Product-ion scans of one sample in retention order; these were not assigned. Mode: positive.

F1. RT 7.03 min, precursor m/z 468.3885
ion 184.0770: 12
ion 186.0434: 13
ion 187.1423: 11
ion 189.1269: 11
ion 189.1648: 28
ion 199.1495: 18
ion 205.0979: 14
ion 230.1436: 15
ion 231.1713: 14
ion 233.1542: 23
ion 234.1625: 21
ion 235.1656: 27
ion 235.2476: 17
ion 247.1225: 11
ion 271.2076: 29
ion 272.1446: 14
ion 287.1955: 15
ion 313.1483: 11
ion 317.0114: 12
ion 320.2492: 15
ion 361.6573: 11
ion 364.2707: 14
ion 406.2639: 11
ion 416.1688: 14
ion 422.3521: 13
ion 423.3234: 100
ion 425.3241: 12
ion 451.3072: 11

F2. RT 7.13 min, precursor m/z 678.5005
ion 173.0990: 7
ion 177.1152: 8
ion 184.0746: 12
ion 189.1245: 7
ion 198.1800: 9
ion 207.2137: 6
ion 215.0554: 6
ion 225.2273: 8
ion 227.1760: 6
ion 247.2055: 20
ion 264.1414: 6
ion 301.2157: 27
ion 305.1212: 14
ion 314.1799: 6
ion 348.1450: 6
ion 364.0999: 6
ion 380.2326: 8
ion 523.4689: 100
ion 524.4693: 54
ion 525.4935: 13
ion 535.4736: 8
ion 538.3701: 6
ion 540.3846: 6
ion 600.5089: 7
ion 624.1716: 6
ion 651.2471: 7
ion 675.4221: 6
ion 676.3999: 6

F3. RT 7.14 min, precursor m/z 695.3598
ion 184.0698: 5
ion 185.0838: 7
ion 229.1385: 7
ion 232.1427: 7
ion 240.2335: 6
ion 253.1777: 7
ion 272.0982: 6
ion 281.1899: 7
ion 287.1947: 6
ion 301.2153: 6
ion 302.1489: 7
ion 308.9482: 7
ion 341.1964: 8
ion 353.2217: 6
ion 360.1878: 6
ion 365.0822: 6
ion 379.6978: 6
ion 425.3030: 5
ion 462.2492: 7
ion 471.0797: 5
ion 491.0605: 8
ion 549.0366: 6
ion 615.3133: 6
ion 630.2204: 6
ion 691.4473: 6
ion 692.4557: 6
ion 693.2725: 7
ion 695.3652: 100

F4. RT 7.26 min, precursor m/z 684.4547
ion 184.0723: 34
ion 224.1373: 13
ion 245.1870: 31
ion 266.2126: 88
ion 267.2111: 13
ion 270.1425: 56
ion 284.2247: 43
ion 285.2208: 14
ion 325.2509: 27
ion 326.2603: 16
ion 335.2283: 25
ion 335.2477: 21
ion 353.1845: 18
ion 353.2437: 60
ion 354.2488: 19
ion 371.1902: 12
ion 394.2658: 21
ion 404.2562: 27
ion 405.2568: 18
ion 422.2629: 100
ion 423.2761: 18
ion 440.2792: 46
ion 441.2818: 16
ion 489.3544: 15
ion 523.4710: 16
ion 535.3536: 35
ion 553.3677: 16
ion 681.4907: 14

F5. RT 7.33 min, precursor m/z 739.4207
ion 204.1862: 13
ion 249.1841: 12
ion 313.1527: 10
ion 321.2274: 11
ion 356.2963: 10
ion 364.2841: 11
ion 368.0876: 14
ion 392.0908: 18
ion 415.3494: 12
ion 418.1890: 11
ion 422.8780: 14
ion 454.8699: 10
ion 479.2883: 13
ion 483.3509: 11
ion 507.4709: 10
ion 523.3006: 13
ion 527.3234: 13
ion 590.3228: 11
ion 595.4513: 11
ion 599.3129: 10
ion 600.3500: 10
ion 613.4052: 11
ion 619.4006: 11
ion 702.4429: 18
ion 707.4295: 16
ion 719.4596: 12
ion 737.5073: 26
ion 739.4153: 100

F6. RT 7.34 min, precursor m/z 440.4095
ion 175.1178: 9
ion 177.1640: 7
ion 179.1160: 12
ion 188.1532: 10
ion 189.0922: 20
ion 191.1740: 10
ion 199.1554: 12
ion 203.1772: 8
ion 209.1356: 12
ion 225.1664: 8
ion 226.9805: 11
ion 235.1487: 11
ion 239.0194: 16
ion 249.1193: 10
ion 256.2258: 15
ion 258.2353: 11
ion 269.1582: 9
ion 271.1638: 8
ion 283.2608: 90
ion 289.0910: 13
ion 300.2921: 16
ion 311.2361: 10
ion 340.3195: 100
ion 341.3223: 22
ion 366.3455: 10
ion 422.4048: 8
ion 438.3293: 8
ion 440.4132: 54

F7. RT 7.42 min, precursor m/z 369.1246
ion 165.0664: 4
ion 166.0848: 7
ion 167.0854: 10
ion 171.0186: 7
ion 179.0870: 12
ion 182.1082: 10
ion 196.0853: 5
ion 208.1159: 5
ion 211.0714: 5
ion 241.0919: 7
ion 243.0574: 15
ion 244.0547: 4
ion 255.1599: 7
ion 256.1243: 14
ion 257.1202: 6
ion 261.0690: 21
ion 262.0683: 8
ion 271.2452: 12
ion 279.0768: 31
ion 280.0821: 7
ion 285.0119: 8
ion 287.2740: 7
ion 295.1466: 4
ion 296.9775: 5
ion 299.0558: 7
ion 309.2011: 7
ion 336.2193: 4
ion 369.1216: 100

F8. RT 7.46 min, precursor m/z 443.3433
ion 199.1462: 60
ion 201.1696: 59
ion 207.1139: 51
ion 209.1364: 55
ion 210.1288: 52
ion 213.1535: 58
ion 215.1399: 62
ion 227.1781: 59
ion 229.1576: 58
ion 235.1206: 50
ion 240.9277: 66
ion 243.1864: 92
ion 265.1909: 61
ion 271.2084: 50
ion 280.2079: 97
ion 283.2599: 67
ion 287.2228: 67
ion 304.2003: 57
ion 304.2360: 84
ion 305.2269: 64
ion 337.1237: 58
ion 373.3080: 60
ion 399.2921: 54
ion 400.3266: 51
ion 424.3713: 64
ion 425.2096: 100
ion 425.3453: 85
ion 425.3788: 73

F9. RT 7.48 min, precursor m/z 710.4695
ion 173.1277: 25
ion 232.1056: 20
ion 245.1912: 28
ion 264.2430: 30
ion 270.1446: 36
ion 279.0618: 15
ion 289.1580: 16
ion 290.2050: 16
ion 292.2274: 100
ion 310.2410: 17
ion 361.2498: 76
ion 371.6799: 24
ion 374.7157: 15
ion 379.2655: 19
ion 411.3555: 15
ion 430.2771: 16
ion 431.2733: 19
ion 439.3359: 16
ion 448.2780: 32
ion 466.2897: 32
ion 511.2007: 18
ion 523.4828: 15
ion 551.3802: 19
ion 561.3883: 15
ion 633.8627: 17
ion 636.3593: 15
ion 707.4937: 32
ion 708.4687: 24

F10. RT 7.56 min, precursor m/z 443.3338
ion 171.1135: 6
ion 173.0939: 7
ion 195.1395: 7
ion 197.1433: 10
ion 209.1380: 6
ion 222.1075: 6
ion 225.1350: 9
ion 226.1629: 6
ion 236.1474: 11
ion 241.1384: 5
ion 255.1352: 5
ion 255.2015: 4
ion 284.2987: 7
ion 288.1792: 5
ion 298.2217: 4
ion 300.1895: 5
ion 307.2409: 5
ion 352.1866: 5
ion 367.1788: 9
ion 368.2061: 4
ion 380.4244: 6
ion 384.8418: 7
ion 389.9820: 5
ion 399.2874: 5
ion 413.3159: 6
ion 416.1856: 7
ion 425.2994: 4
ion 443.3301: 100

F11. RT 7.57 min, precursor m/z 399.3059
ion 171.0333: 11
ion 187.1440: 7
ion 201.1611: 9
ion 212.1462: 9
ion 239.1738: 8
ion 248.9626: 7
ion 260.8585: 6
ion 284.0631: 6
ion 313.2026: 4
ion 337.2021: 16
ion 341.1834: 5
ion 346.1259: 5
ion 357.2422: 8
ion 369.1664: 9
ion 381.2349: 8
ion 397.1855: 5
ion 397.2640: 9
ion 399.3073: 100

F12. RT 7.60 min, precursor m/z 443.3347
ion 181.1467: 17
ion 189.1215: 16
ion 191.1782: 12
ion 197.1314: 14
ion 199.0293: 12
ion 200.1228: 12
ion 202.1618: 16
ion 203.1054: 13
ion 213.0865: 13
ion 213.1743: 16
ion 215.1781: 18
ion 227.1893: 12
ion 235.1494: 22
ion 243.0845: 14
ion 255.1808: 13
ion 269.2216: 12
ion 272.9267: 19
ion 279.2047: 20
ion 282.1547: 13
ion 297.2139: 14
ion 311.2307: 12
ion 323.2294: 18
ion 325.2770: 12
ion 345.1478: 16
ion 387.1891: 12
ion 423.1135: 19
ion 440.3552: 13
ion 443.3351: 100

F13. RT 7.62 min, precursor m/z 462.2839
ion 175.0499: 15
ion 188.1358: 11
ion 195.1143: 14
ion 201.1671: 13
ion 205.1550: 16
ion 208.1406: 12
ion 209.1292: 12
ion 210.1049: 12
ion 223.2044: 21
ion 227.1399: 15
ion 247.0071: 12
ion 249.1575: 13
ion 273.1373: 14
ion 276.2313: 14
ion 290.1369: 30
ion 291.1299: 12
ion 300.2017: 12
ion 334.2542: 11
ion 341.0355: 12
ion 342.2373: 12
ion 350.1528: 24
ion 395.3096: 14
ion 397.3110: 17
ion 402.2684: 58
ion 403.2718: 36
ion 404.2729: 16
ion 441.3603: 11
ion 462.2785: 100

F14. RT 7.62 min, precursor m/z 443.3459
ion 178.0846: 72
ion 190.1720: 68
ion 195.1186: 52
ion 198.1448: 64
ion 202.1640: 50
ion 209.1110: 62
ion 211.1480: 86
ion 228.1820: 42
ion 229.1970: 73
ion 230.2112: 62
ion 252.1815: 58
ion 257.1176: 63
ion 259.0100: 53
ion 271.2054: 53
ion 271.2397: 47
ion 287.2055: 100
ion 294.2310: 52
ion 314.2085: 84
ion 323.3714: 56
ion 329.1579: 44
ion 351.2996: 42
ion 354.3416: 43
ion 359.0433: 64
ion 362.2455: 45
ion 378.2877: 59
ion 390.9829: 99
ion 425.3409: 71
ion 440.3022: 67

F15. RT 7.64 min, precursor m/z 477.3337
ion 178.0512: 13
ion 195.1158: 10
ion 215.1345: 10
ion 229.1600: 10
ion 239.1343: 7
ion 243.2090: 10
ion 247.1476: 13
ion 248.0723: 10
ion 261.1157: 7
ion 285.2325: 10
ion 302.9452: 7
ion 303.1742: 12
ion 315.2788: 10
ion 337.2700: 11
ion 355.2192: 12
ion 369.1570: 9
ion 380.0349: 9
ion 383.1940: 7
ion 407.2964: 7
ion 411.2102: 7
ion 415.2745: 12
ion 417.2490: 10
ion 417.2821: 7
ion 431.3470: 9
ion 460.2854: 11
ion 475.2872: 9
ion 475.3928: 6
ion 477.3299: 100

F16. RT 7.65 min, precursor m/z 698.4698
ion 228.1298: 17
ion 231.1735: 14
ion 232.1724: 15
ion 246.1425: 14
ion 256.1290: 49
ion 258.1056: 14
ion 266.2444: 23
ion 294.2434: 100
ion 295.2404: 16
ion 311.1721: 14
ion 312.2492: 42
ion 353.2804: 14
ion 363.2592: 49
ion 381.2747: 69
ion 382.2773: 14
ion 387.2206: 14
ion 405.2308: 19
ion 422.3076: 22
ion 432.2824: 37
ion 450.2973: 81
ion 451.2974: 17
ion 468.3077: 45
ion 470.2658: 14
ion 485.3363: 17
ion 523.4672: 17
ion 531.3477: 19
ion 549.3647: 17
ion 643.4323: 16

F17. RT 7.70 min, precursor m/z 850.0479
ion 184.0722: 33
ion 184.1014: 2
ion 185.0745: 3
ion 289.0835: 2
ion 299.2576: 5
ion 300.2604: 3
ion 313.2675: 4
ion 384.2213: 2
ion 412.1977: 2
ion 477.3066: 3
ion 494.3275: 2
ion 495.2939: 4
ion 495.3373: 3
ion 501.2600: 2
ion 503.3036: 2
ion 507.2718: 3
ion 508.2750: 3
ion 566.3020: 2
ion 575.5031: 3
ion 589.5131: 6
ion 686.4000: 3
ion 797.5579: 4
ion 808.0011: 100
ion 809.0037: 17
ion 810.0150: 2
ion 846.5810: 4
ion 847.5755: 6
ion 848.4892: 3

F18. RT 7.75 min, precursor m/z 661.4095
ion 238.1433: 15
ion 257.0842: 11
ion 306.1671: 12
ion 310.1391: 10
ion 319.1916: 10
ion 337.1024: 16
ion 341.1755: 17
ion 343.2833: 14
ion 377.2040: 19
ion 395.2154: 49
ion 405.1950: 12
ion 418.2392: 11
ion 481.3664: 39
ion 482.3778: 15
ion 509.4617: 13
ion 522.3968: 18
ion 523.4719: 100
ion 524.4290: 11
ion 524.4708: 15
ion 563.5048: 22
ion 582.4459: 11
ion 601.4177: 11
ion 602.3759: 13
ion 629.4009: 11
ion 644.3998: 12
ion 658.4242: 14
ion 659.3696: 13
ion 661.4020: 58

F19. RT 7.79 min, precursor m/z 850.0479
ion 184.0724: 26
ion 185.0760: 6
ion 205.2012: 2
ion 206.0825: 3
ion 219.0398: 2
ion 299.2551: 13
ion 300.2589: 3
ion 353.2086: 2
ion 434.2513: 2
ion 436.2471: 3
ion 439.3154: 2
ion 481.1115: 2
ion 481.3279: 3
ion 549.2847: 3
ion 589.5186: 5
ion 621.8049: 3
ion 675.9763: 5
ion 695.9822: 3
ion 707.4120: 2
ion 728.4625: 2
ion 780.5739: 4
ion 808.0012: 100
ion 808.0969: 4
ion 809.0073: 16
ion 846.5714: 5
ion 847.5726: 3
ion 847.6039: 3
ion 848.4977: 2

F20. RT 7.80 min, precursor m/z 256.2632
ion 199.0991: 6
ion 204.1266: 9
ion 228.2419: 4
ion 237.0612: 10
ion 256.2614: 100

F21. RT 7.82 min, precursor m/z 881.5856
ion 170.0641: 12
ion 184.0706: 14
ion 191.0732: 14
ion 193.0954: 45
ion 194.0944: 12
ion 206.0225: 33
ion 225.1248: 12
ion 231.0491: 14
ion 240.1410: 13
ion 248.0349: 57
ion 249.0592: 18
ion 266.0419: 44
ion 273.0611: 18
ion 274.0797: 21
ion 284.0516: 51
ion 291.0739: 100
ion 292.0739: 21
ion 309.0802: 74
ion 310.0832: 15
ion 327.0953: 42
ion 328.0934: 20
ion 341.1059: 12
ion 357.1700: 11
ion 374.1789: 11
ion 408.1794: 12
ion 451.3136: 14
ion 452.3073: 11
ion 838.3634: 14

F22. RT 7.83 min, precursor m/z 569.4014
ion 221.0865: 6
ion 233.1866: 6
ion 241.1248: 8
ion 249.2184: 8
ion 273.0062: 8
ion 274.0743: 7
ion 277.1690: 6
ion 293.1114: 6
ion 293.2299: 6
ion 311.2928: 6
ion 314.1629: 8
ion 358.1776: 8
ion 368.3527: 15
ion 377.9167: 6
ion 394.1647: 8
ion 423.1507: 6
ion 437.4219: 6
ion 479.3177: 8
ion 496.2924: 7
ion 509.3753: 6
ion 511.3158: 6
ion 520.3751: 6
ion 520.4268: 6
ion 540.1939: 6
ion 567.3235: 9
ion 567.3828: 6
ion 567.4210: 9
ion 569.4027: 100

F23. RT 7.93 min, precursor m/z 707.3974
ion 707.3966: 100
ion 707.5720: 1

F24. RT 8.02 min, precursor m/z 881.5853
ion 184.0353: 8
ion 186.0753: 2
ion 193.0964: 8
ion 194.0954: 3
ion 206.0228: 4
ion 207.0215: 2
ion 231.0549: 3
ion 248.0335: 12
ion 249.0671: 16
ion 250.0602: 3
ion 266.0409: 19
ion 267.0462: 3
ion 268.2637: 2
ion 273.0604: 7
ion 274.0699: 1
ion 284.0533: 17
ion 285.0545: 2
ion 291.0745: 34
ion 292.0744: 6
ion 309.0847: 22
ion 323.1001: 2
ion 327.0937: 17
ion 328.0959: 2
ion 451.3180: 100
ion 452.3206: 40
ion 453.3254: 6
ion 454.3625: 2
ion 469.3259: 5

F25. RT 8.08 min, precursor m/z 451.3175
ion 209.1344: 9
ion 218.1560: 14
ion 241.1952: 14
ion 256.1926: 13
ion 277.1546: 10
ion 323.2488: 10
ion 361.9089: 5
ion 380.2704: 11
ion 391.2398: 7
ion 431.0524: 10
ion 434.3767: 9
ion 449.3090: 28
ion 449.3925: 12
ion 451.3148: 100

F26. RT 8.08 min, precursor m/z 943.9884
ion 211.1521: 15
ion 221.1379: 18
ion 229.0899: 13
ion 339.1271: 13
ion 399.2891: 12
ion 420.3291: 12
ion 439.0304: 15
ion 444.3916: 13
ion 469.3069: 15
ion 476.2714: 13
ion 476.6902: 13
ion 480.3661: 12
ion 513.2923: 18
ion 513.3563: 19
ion 513.8158: 19
ion 515.2349: 12
ion 515.2930: 16
ion 517.3263: 23
ion 524.3230: 13
ion 590.5198: 15
ion 621.1788: 13
ion 664.4917: 15
ion 664.6260: 19
ion 682.6345: 100
ion 683.6385: 51
ion 719.8276: 18
ion 762.4671: 12
ion 788.4541: 13

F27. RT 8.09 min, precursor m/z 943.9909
ion 257.2249: 11
ion 259.2047: 14
ion 284.1627: 17
ion 350.9233: 13
ion 377.2531: 16
ion 383.2017: 11
ion 404.1592: 12
ion 452.3213: 21
ion 459.3029: 12
ion 499.2807: 12
ion 503.3340: 19
ion 511.3389: 15
ion 511.4232: 14
ion 513.3155: 32
ion 515.3367: 28
ion 516.3386: 12
ion 653.3866: 12
ion 664.6193: 45
ion 681.6669: 22
ion 682.6297: 100
ion 683.6328: 23
ion 792.1789: 12
ion 827.0369: 12
ion 873.4727: 11
ion 883.6132: 12
ion 939.6006: 14
ion 940.7353: 12
ion 944.0000: 48

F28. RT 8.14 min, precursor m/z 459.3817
ion 187.1134: 35
ion 191.1019: 41
ion 191.1803: 94
ion 199.1523: 39
ion 201.1666: 32
ion 203.1855: 37
ion 205.1995: 32
ion 206.2018: 34
ion 207.1206: 88
ion 231.2161: 39
ion 247.1712: 42
ion 260.1954: 31
ion 279.2043: 57
ion 281.1412: 38
ion 301.1865: 66
ion 313.2481: 32
ion 319.1906: 27
ion 323.2266: 30
ion 337.2123: 46
ion 355.2771: 38
ion 380.3163: 49
ion 398.3430: 40
ion 423.3261: 30
ion 424.3622: 26
ion 439.3513: 33
ion 456.1554: 55
ion 457.3127: 27
ion 457.3435: 100

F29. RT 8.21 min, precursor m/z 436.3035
ion 199.0704: 22
ion 203.1679: 11
ion 206.0233: 14
ion 208.1278: 15
ion 212.0592: 17
ion 230.9993: 21
ion 231.1896: 19
ion 233.1402: 19
ion 234.1513: 16
ion 236.8016: 14
ion 237.1675: 11
ion 259.2373: 31
ion 267.0842: 13
ion 269.0772: 16
ion 284.0518: 13
ion 299.1984: 15
ion 313.1147: 14
ion 324.1758: 100
ion 325.1846: 34
ion 390.3276: 16
ion 397.1761: 18
ion 417.2392: 10
ion 429.0736: 9
ion 434.3114: 81
ion 436.3051: 42

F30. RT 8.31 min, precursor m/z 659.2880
ion 175.0819: 2
ion 184.0746: 2
ion 196.0368: 2
ion 203.1436: 2
ion 239.1447: 2
ion 248.1725: 2
ion 268.2635: 1
ion 282.1899: 2
ion 305.0409: 2
ion 321.1878: 2
ion 328.1612: 2
ion 339.0849: 1
ion 339.1945: 3
ion 341.2260: 2
ion 359.2199: 2
ion 387.1619: 2
ion 391.1633: 2
ion 511.4932: 2
ion 523.5038: 1
ion 526.1747: 2
ion 547.9030: 2
ion 563.4988: 4
ion 565.4887: 1
ion 573.2584: 2
ion 583.2465: 4
ion 639.3034: 3
ion 657.4089: 15
ion 659.2859: 100

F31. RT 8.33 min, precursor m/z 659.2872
ion 251.1338: 1
ion 251.2344: 2
ion 262.2464: 1
ion 270.2048: 1
ion 279.2346: 1
ion 288.2014: 1
ion 291.2404: 1
ion 292.2173: 1
ion 329.1389: 1
ion 344.2197: 1
ion 357.1993: 2
ion 372.2132: 1
ion 410.3783: 1
ion 525.1841: 1
ion 548.2897: 1
ion 563.5031: 3
ion 573.2511: 2
ion 582.2387: 4
ion 583.2430: 5
ion 584.2499: 2
ion 601.3091: 1
ion 622.3088: 1
ion 628.3103: 1
ion 630.5084: 1
ion 639.3117: 4
ion 640.3238: 1
ion 657.4114: 23
ion 659.2858: 100

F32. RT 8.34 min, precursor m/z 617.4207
ion 173.1339: 8
ion 183.1183: 17
ion 198.1294: 11
ion 210.0806: 8
ion 217.1020: 10
ion 243.2081: 11
ion 251.1275: 11
ion 252.1775: 10
ion 253.2002: 19
ion 254.1989: 8
ion 258.2257: 8
ion 259.1652: 9
ion 265.2075: 9
ion 271.2106: 8
ion 289.2852: 8
ion 299.2024: 100
ion 300.1959: 11
ion 301.2203: 14
ion 302.1679: 9
ion 370.1539: 9
ion 379.1945: 8
ion 426.2655: 10
ion 437.3616: 9
ion 539.2420: 39
ion 540.2430: 19
ion 541.2471: 8
ion 565.2710: 10
ion 614.3956: 15

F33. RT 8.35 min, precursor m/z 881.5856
ion 166.0367: 2
ion 168.0642: 10
ion 184.0368: 20
ion 185.0407: 4
ion 186.0734: 3
ion 193.0969: 20
ion 194.1028: 4
ion 206.0206: 13
ion 224.0308: 2
ion 231.0504: 7
ion 232.0479: 3
ion 248.0308: 34
ion 249.0625: 37
ion 250.0613: 3
ion 266.0416: 41
ion 268.2660: 2
ion 273.0622: 25
ion 274.0667: 2
ion 284.0529: 57
ion 285.0544: 5
ion 291.0739: 100
ion 292.0774: 12
ion 293.0765: 2
ion 309.0853: 57
ion 310.0911: 3
ion 327.0953: 50
ion 328.1032: 5
ion 495.7106: 2

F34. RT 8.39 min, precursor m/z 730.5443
ion 177.1685: 16
ion 184.0724: 35
ion 205.1976: 16
ion 215.1723: 17
ion 243.2083: 30
ion 244.2164: 16
ion 254.2514: 25
ion 260.2384: 100
ion 260.2781: 16
ion 261.2432: 50
ion 272.2597: 54
ion 278.1412: 17
ion 314.2650: 19
ion 336.2917: 31
ion 502.4650: 17
ion 532.4651: 31
ion 533.4733: 20
ion 534.4748: 20
ion 547.3881: 17
ion 563.5104: 21
ion 589.5135: 37
ion 590.5215: 23
ion 591.5225: 25
ion 592.5656: 16
ion 710.4164: 16
ion 727.4532: 18
ion 727.5451: 29
ion 728.4336: 17

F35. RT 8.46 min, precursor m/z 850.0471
ion 184.0780: 7
ion 249.0749: 2
ion 266.2256: 2
ion 299.2585: 23
ion 300.2648: 5
ion 313.0306: 2
ion 387.1985: 2
ion 436.2570: 3
ion 465.2507: 2
ion 473.1206: 2
ion 494.3337: 2
ion 575.5069: 4
ion 589.5080: 9
ion 590.5220: 8
ion 591.5275: 2
ion 785.5413: 2
ion 806.4323: 2
ion 808.0018: 100
ion 808.0854: 3
ion 808.1247: 3
ion 809.0079: 15
ion 810.0048: 2
ion 846.4600: 3
ion 846.4911: 3
ion 846.6288: 2
ion 847.5692: 3
ion 847.6315: 5
ion 848.5007: 3

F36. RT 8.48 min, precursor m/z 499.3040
ion 190.1273: 3
ion 205.0989: 3
ion 206.0903: 3
ion 215.1038: 3
ion 221.1543: 3
ion 223.1581: 2
ion 231.2085: 3
ion 234.1266: 3
ion 257.1111: 2
ion 282.2218: 3
ion 297.2283: 2
ion 299.1421: 3
ion 316.1205: 2
ion 335.2143: 16
ion 336.2278: 3
ion 337.2706: 2
ion 351.2724: 4
ion 387.2241: 3
ion 390.8045: 2
ion 419.2393: 2
ion 434.2708: 3
ion 438.3175: 3
ion 457.3630: 3
ion 463.1429: 3
ion 482.2037: 3
ion 497.3304: 2
ion 497.3652: 3
ion 499.3034: 100

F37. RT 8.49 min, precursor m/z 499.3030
ion 179.1118: 5
ion 189.1707: 4
ion 201.1615: 3
ion 208.0849: 4
ion 208.1160: 4
ion 236.0218: 5
ion 264.1148: 3
ion 275.1967: 4
ion 277.2200: 4
ion 287.1927: 4
ion 300.2616: 4
ion 313.2085: 5
ion 334.2417: 2
ion 335.2210: 17
ion 336.2113: 9
ion 351.3370: 4
ion 400.1621: 4
ion 406.4209: 3
ion 416.3574: 3
ion 442.2905: 5
ion 460.8113: 4
ion 483.3526: 5
ion 496.4957: 4
ion 499.3003: 100

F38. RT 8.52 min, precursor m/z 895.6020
ion 184.0807: 29
ion 191.1125: 17
ion 198.0528: 46
ion 227.1294: 15
ion 248.0327: 21
ion 266.0374: 32
ion 271.0645: 15
ion 273.0589: 22
ion 284.0551: 27
ion 293.0711: 16
ion 301.2058: 15
ion 307.0949: 19
ion 323.0990: 100
ion 335.1350: 14
ion 341.1125: 56
ion 341.2270: 14
ion 443.2809: 16
ion 459.0476: 17
ion 481.3719: 27
ion 482.3951: 25
ion 546.2194: 15
ion 579.2163: 15
ion 606.4940: 14
ion 610.4119: 16
ion 624.2912: 15
ion 630.3686: 17
ion 767.3830: 14
ion 892.5086: 15

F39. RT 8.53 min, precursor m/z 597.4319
ion 184.0721: 11
ion 201.1312: 6
ion 202.1228: 9
ion 208.1366: 6
ion 231.2071: 8
ion 261.1256: 8
ion 261.2620: 11
ion 263.2766: 6
ion 265.0974: 8
ion 268.2064: 7
ion 280.0966: 8
ion 293.2293: 7
ion 316.0644: 8
ion 360.1832: 8
ion 419.2790: 7
ion 423.3692: 8
ion 426.2012: 9
ion 447.1602: 7
ion 475.3079: 6
ion 481.3832: 10
ion 484.2885: 8
ion 500.3842: 7
ion 522.2575: 7
ion 524.4736: 7
ion 540.3628: 9
ion 572.3437: 6
ion 595.4039: 12
ion 597.4324: 100

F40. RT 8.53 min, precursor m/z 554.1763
ion 209.0151: 14
ion 210.0080: 20
ion 213.0753: 18
ion 223.0629: 53
ion 225.0456: 66
ion 226.0648: 18
ion 227.0212: 16
ion 251.1833: 16
ion 267.0071: 17
ion 281.0484: 18
ion 283.0251: 16
ion 285.0085: 45
ion 299.0616: 48
ion 300.0624: 35
ion 303.0242: 41
ion 317.1536: 17
ion 342.1738: 16
ion 353.2390: 17
ion 355.0676: 100
ion 355.1114: 17
ion 356.0696: 48
ion 356.8739: 16
ion 357.0662: 18
ion 391.3564: 27
ion 520.3311: 16
ion 528.0832: 17
ion 551.3351: 17
ion 551.5185: 16

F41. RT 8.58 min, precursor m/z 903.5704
ion 184.0695: 6
ion 184.0973: 7
ion 193.1964: 7
ion 217.1138: 9
ion 232.1339: 6
ion 279.1350: 7
ion 306.0368: 94
ion 307.0345: 9
ion 325.2717: 9
ion 332.6522: 7
ion 343.1943: 7
ion 349.0780: 44
ion 350.0783: 21
ion 451.3011: 7
ion 463.3652: 9
ion 483.3461: 8
ion 643.4758: 7
ion 723.4802: 7
ion 769.4285: 7
ion 780.5602: 12
ion 789.5079: 7
ion 841.3071: 7
ion 860.5236: 35
ion 861.5269: 34
ion 862.5344: 13
ion 901.4945: 6
ion 901.5549: 8
ion 903.5611: 100

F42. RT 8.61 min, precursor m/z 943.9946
ion 184.0758: 13
ion 215.1817: 9
ion 284.0556: 7
ion 293.2254: 9
ion 308.2780: 8
ion 323.2231: 7
ion 337.2691: 14
ion 365.2329: 8
ion 458.8313: 7
ion 474.3040: 9
ion 517.3867: 7
ion 520.0810: 10
ion 523.3557: 9
ion 539.3723: 8
ion 554.0144: 8
ion 664.6181: 14
ion 665.6148: 12
ion 666.6345: 10
ion 679.3011: 13
ion 682.6355: 100
ion 683.6380: 45
ion 684.6400: 14
ion 741.8878: 9
ion 827.4133: 7
ion 940.5947: 9
ion 941.5259: 12
ion 941.6995: 7
ion 943.9935: 19

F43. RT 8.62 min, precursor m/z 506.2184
ion 177.1221: 15
ion 184.8864: 7
ion 191.1427: 100
ion 192.1453: 14
ion 202.1203: 7
ion 209.0931: 6
ion 209.1181: 7
ion 212.0840: 5
ion 216.1354: 6
ion 227.1105: 6
ion 237.1108: 8
ion 263.1738: 8
ion 279.1715: 7
ion 300.0562: 13
ion 309.0067: 6
ion 317.0881: 6
ion 318.0850: 8
ion 347.2493: 7
ion 356.1284: 8
ion 357.1254: 10
ion 411.3708: 6
ion 421.3181: 7
ion 423.3281: 9
ion 450.1628: 6
ion 463.2032: 6
ion 463.3333: 9
ion 504.3159: 6
ion 506.2253: 18

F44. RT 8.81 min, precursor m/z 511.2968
ion 193.0872: 20
ion 194.1622: 11
ion 197.1268: 19
ion 201.1729: 12
ion 215.1129: 13
ion 218.1559: 13
ion 225.1651: 17
ion 229.1539: 13
ion 230.1642: 11
ion 237.0746: 15
ion 275.1242: 25
ion 316.2780: 11
ion 357.3321: 14
ion 371.7855: 14
ion 372.3183: 13
ion 379.1950: 15
ion 393.2616: 12
ion 400.3564: 16
ion 415.3495: 13
ion 425.3832: 13
ion 435.2526: 12
ion 443.3579: 20
ion 458.3726: 21
ion 472.3513: 12
ion 478.3823: 13
ion 496.4187: 13
ion 497.4172: 14
ion 511.2982: 100

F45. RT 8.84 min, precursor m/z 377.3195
ion 159.1270: 14
ion 194.1103: 15
ion 195.1159: 6
ion 198.1764: 9
ion 205.0823: 15
ion 210.1313: 11
ion 223.1409: 5
ion 225.1589: 11
ion 237.1626: 12
ion 239.1718: 11
ion 241.0558: 9
ion 249.1647: 18
ion 249.1898: 17
ion 251.1821: 16
ion 252.1919: 13
ion 253.1942: 38
ion 290.0141: 14
ion 347.2707: 12
ion 357.1475: 12
ion 375.2209: 13
ion 375.3066: 25
ion 377.3166: 100

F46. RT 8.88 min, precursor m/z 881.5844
ion 166.0275: 4
ion 168.0468: 4
ion 184.0362: 24
ion 193.0954: 18
ion 206.0212: 11
ion 231.0513: 12
ion 232.0388: 4
ion 248.0343: 34
ion 249.0648: 53
ion 250.0658: 7
ion 266.0428: 39
ion 267.0443: 9
ion 273.0637: 13
ion 284.0536: 46
ion 285.0576: 7
ion 291.0732: 100
ion 291.1267: 4
ion 292.0809: 15
ion 293.0777: 4
ion 309.0822: 42
ion 310.0881: 4
ion 327.0938: 44
ion 328.0995: 6
ion 423.3614: 4
ion 589.4961: 3
ion 863.3023: 4
ion 877.4935: 4
ion 879.4973: 5

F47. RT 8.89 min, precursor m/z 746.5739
ion 184.0712: 40
ion 185.0796: 18
ion 190.0537: 12
ion 195.0667: 13
ion 211.0990: 11
ion 213.1598: 11
ion 219.2083: 21
ion 221.0671: 15
ion 249.2541: 11
ion 252.1765: 13
ion 260.2465: 10
ion 272.2621: 23
ion 276.2649: 34
ion 282.2869: 18
ion 294.2770: 28
ion 295.2778: 13
ion 306.2798: 18
ion 345.0624: 10
ion 530.4929: 12
ion 548.5089: 11
ion 554.5404: 12
ion 566.5051: 34
ion 603.5330: 100
ion 604.5344: 45
ion 605.5344: 14
ion 686.4587: 11
ion 716.4819: 15
ion 732.4931: 10

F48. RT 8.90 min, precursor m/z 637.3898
ion 173.1338: 11
ion 199.1879: 8
ion 211.0964: 100
ion 218.1160: 10
ion 255.2092: 11
ion 271.1148: 14
ion 299.1189: 12
ion 310.1669: 11
ion 327.1717: 8
ion 329.1187: 8
ion 369.1527: 10
ion 421.3075: 11
ion 465.2527: 8
ion 495.4323: 10
ion 523.2354: 10
ion 525.2674: 21
ion 535.3554: 8
ion 554.3970: 16
ion 555.4101: 14
ion 575.3561: 8
ion 604.4106: 10
ion 607.4569: 8
ion 608.2775: 9
ion 616.4973: 8
ion 619.2957: 8
ion 635.3851: 22
ion 635.6826: 8
ion 637.3870: 26

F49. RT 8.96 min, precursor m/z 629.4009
ion 209.0832: 12
ion 217.1220: 9
ion 244.1276: 11
ion 251.1442: 8
ion 280.1537: 9
ion 306.1353: 13
ion 308.1510: 10
ion 309.2061: 9
ion 310.1506: 9
ion 311.1035: 8
ion 315.1909: 10
ion 316.2012: 8
ion 327.2831: 9
ion 328.2730: 10
ion 339.1202: 8
ion 347.1341: 10
ion 353.7055: 9
ion 377.2665: 11
ion 418.2661: 10
ion 441.2044: 10
ion 509.3387: 9
ion 515.3807: 9
ion 542.2651: 9
ion 563.3264: 12
ion 572.3927: 15
ion 573.3887: 12
ion 627.3740: 11
ion 629.4069: 100

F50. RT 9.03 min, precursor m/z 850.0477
ion 184.0673: 9
ion 207.2111: 2
ion 220.1845: 3
ion 261.1599: 2
ion 299.0651: 2
ion 299.2555: 7
ion 300.2689: 4
ion 333.1512: 3
ion 339.2090: 3
ion 355.0687: 2
ion 363.1738: 3
ion 408.3481: 2
ion 447.1130: 2
ion 467.4026: 2
ion 577.1036: 2
ion 587.4679: 2
ion 589.5200: 6
ion 602.3738: 2
ion 606.4345: 2
ion 607.3029: 3
ion 807.9984: 100
ion 809.0023: 16
ion 810.0096: 4
ion 812.5522: 3
ion 830.4720: 3
ion 846.5306: 5
ion 847.5253: 6
ion 847.6586: 4

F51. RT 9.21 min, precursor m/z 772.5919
ion 184.0728: 65
ion 185.0769: 6
ion 245.2265: 9
ion 247.2429: 17
ion 257.2249: 19
ion 258.2311: 5
ion 265.2506: 6
ion 274.2509: 26
ion 275.2366: 49
ion 276.2391: 9
ion 280.2635: 15
ion 282.2801: 13
ion 292.2620: 42
ion 293.2431: 9
ion 300.2897: 100
ion 301.2907: 13
ion 310.2736: 10
ion 364.3170: 9
ion 392.3518: 6
ion 556.5120: 13
ion 557.5188: 6
ion 573.4950: 5
ion 574.5179: 28
ion 575.5181: 17
ion 576.5231: 8
ion 589.4682: 5
ion 592.5242: 12
ion 756.5471: 6

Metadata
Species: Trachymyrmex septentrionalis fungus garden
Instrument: maXis
Material: fungus garden
Extract: dichloromethane/methanol
Method: C18 reversed phase, ESI, maXis Q-TOF
Dataset: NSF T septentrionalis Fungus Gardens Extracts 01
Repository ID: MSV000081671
